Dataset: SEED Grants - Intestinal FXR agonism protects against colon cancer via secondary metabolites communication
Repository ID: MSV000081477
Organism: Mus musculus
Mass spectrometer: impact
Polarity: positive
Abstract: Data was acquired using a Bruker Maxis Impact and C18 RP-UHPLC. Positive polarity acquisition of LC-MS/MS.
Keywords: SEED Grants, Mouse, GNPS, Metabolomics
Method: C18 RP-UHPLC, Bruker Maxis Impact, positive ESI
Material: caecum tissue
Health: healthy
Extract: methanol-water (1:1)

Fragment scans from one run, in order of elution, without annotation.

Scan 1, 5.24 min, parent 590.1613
strong (>30%): 531.1474 590.1600
medium (5-30%): 532.1515 588.1650
weak (<5%): 472.1371 529.1531 533.1543

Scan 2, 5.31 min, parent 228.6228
strong (>30%): 166.0758 183.1023
medium (5-30%): 156.0436 165.0715 167.0790 174.0551 181.0875 182.0948 184.1058 199.0740

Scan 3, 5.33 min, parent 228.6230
strong (>30%): 166.0754 182.0951 183.1025 184.1066
medium (5-30%): 167.0310 167.0755 169.0881 174.0553 181.0871 199.0711

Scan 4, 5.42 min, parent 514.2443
strong (>30%): 183.1012 225.1135
medium (5-30%): 184.0854 211.1332 224.1070 226.1152 227.1273 497.3194
weak (<5%): 184.1046 212.1368

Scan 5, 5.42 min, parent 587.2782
strong (>30%): 211.1343
medium (5-30%): 197.1183 212.1369 531.1520 558.0109
weak (<5%): 210.1251 532.1438

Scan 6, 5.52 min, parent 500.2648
strong (>30%): 197.1185 211.1337 500.2652
medium (5-30%): 198.1246 210.1282 212.1388 374.1970 375.2014 387.1709
weak (<5%): 196.1125

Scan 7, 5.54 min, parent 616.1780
strong (>30%): 557.1631 616.1761
medium (5-30%): 558.1664
weak (<5%): 197.1202 498.1511 555.1640 559.1677 614.1801

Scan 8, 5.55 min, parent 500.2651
strong (>30%): 197.1203 211.1343 212.1362 500.2635
medium (5-30%): 199.0952 213.1554 225.1120 227.0921 374.1999 387.1702

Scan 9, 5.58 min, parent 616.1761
strong (>30%): 557.1626 616.1758
medium (5-30%): 558.1651 614.1808
weak (<5%): 498.1480 555.1675 559.1698

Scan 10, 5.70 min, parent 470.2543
strong (>30%): 197.1183
medium (5-30%): 183.1023 196.1116 198.1214

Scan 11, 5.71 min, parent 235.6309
strong (>30%): 183.1025 197.1178
medium (5-30%): 166.0752 181.0877 182.0960 184.1061 198.1221
weak (<5%): 163.0629

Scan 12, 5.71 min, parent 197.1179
strong (>30%): 155.0838 181.0868 182.0938 197.1190
medium (5-30%): 153.0677 154.0758 166.0796 167.0797 168.0930 195.1010

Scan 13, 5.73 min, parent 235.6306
strong (>30%): 183.1025 184.1053
medium (5-30%): 131.0768 143.1097 146.0643 156.0836 180.0804 182.0950 197.1158 206.0977

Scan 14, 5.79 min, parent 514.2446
strong (>30%): 199.0981 225.1126 241.1086 274.1435
medium (5-30%): 146.0589 164.0714 183.1038 211.1348 226.1175 242.1085

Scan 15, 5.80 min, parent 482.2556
strong (>30%): 197.1181 211.1337 482.2532
medium (5-30%): 196.1113 198.1214 210.1266 212.1381
weak (<5%): 467.2292

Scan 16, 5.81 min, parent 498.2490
strong (>30%): 183.1024 225.1128
medium (5-30%): 184.0872 224.1060 226.1161

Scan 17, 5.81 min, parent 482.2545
strong (>30%): 197.1179 211.1338 482.2531
medium (5-30%): 196.1110 198.1217 210.1277 212.1385 467.2302

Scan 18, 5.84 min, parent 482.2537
strong (>30%): 197.1179 211.1335 482.2533
medium (5-30%): 196.1126 198.1218 212.1377
weak (<5%): 210.1255 467.2328

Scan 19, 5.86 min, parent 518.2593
strong (>30%): 197.1184
medium (5-30%): 196.1110 198.1214 211.1332 212.1383

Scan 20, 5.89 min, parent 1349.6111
strong (>30%): 254.1502 466.2283 467.2315 853.4072 854.4089
medium (5-30%): 213.0878 279.1716 409.2098 641.3251 1349.6110

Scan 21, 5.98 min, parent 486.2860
strong (>30%): 197.1183 211.1339 486.2863
medium (5-30%): 196.1115 198.1216 212.1373

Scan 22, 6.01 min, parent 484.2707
strong (>30%): 197.1179 211.1337 484.2700
medium (5-30%): 196.1109 198.1215 212.1373 469.2474

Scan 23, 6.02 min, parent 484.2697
strong (>30%): 197.1181 211.1337 484.2697
medium (5-30%): 196.1116 198.1214 212.1373 469.2462
weak (<5%): 210.1273

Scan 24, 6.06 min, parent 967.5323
strong (>30%): 211.1337 484.2674 485.2693
medium (5-30%): 120.0819 197.1176 212.1411 483.2646 495.3039 506.2509 507.2564

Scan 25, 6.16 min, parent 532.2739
strong (>30%): 211.1337
medium (5-30%): 197.1178 212.1370 440.2810
weak (<5%): 532.2741

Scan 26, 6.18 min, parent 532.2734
strong (>30%): 197.1182 211.1337
medium (5-30%): 210.1278 212.1370 440.2798
weak (<5%): 198.1216

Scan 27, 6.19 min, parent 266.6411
strong (>30%): 197.1163 198.1213
medium (5-30%): 118.0703 158.0943 172.9827 183.1024 196.1115 210.0206 217.8648 226.9145

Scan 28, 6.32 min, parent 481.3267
strong (>30%): 481.3264
medium (5-30%): 197.1166 211.1328 463.3204 479.3291
weak (<5%): 149.1321 168.1048 212.1455 325.2758 465.3682

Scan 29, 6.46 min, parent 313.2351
strong (>30%): 313.2339
medium (5-30%): 84.9624 149.0583 151.0730 175.1192 181.0406 185.1461 212.0579 246.9868 253.1243

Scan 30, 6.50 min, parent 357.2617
strong (>30%): 357.2623
medium (5-30%): 107.0823 129.0682 133.1036 147.0849 159.0116 211.2089 290.2330 294.2320 310.3130
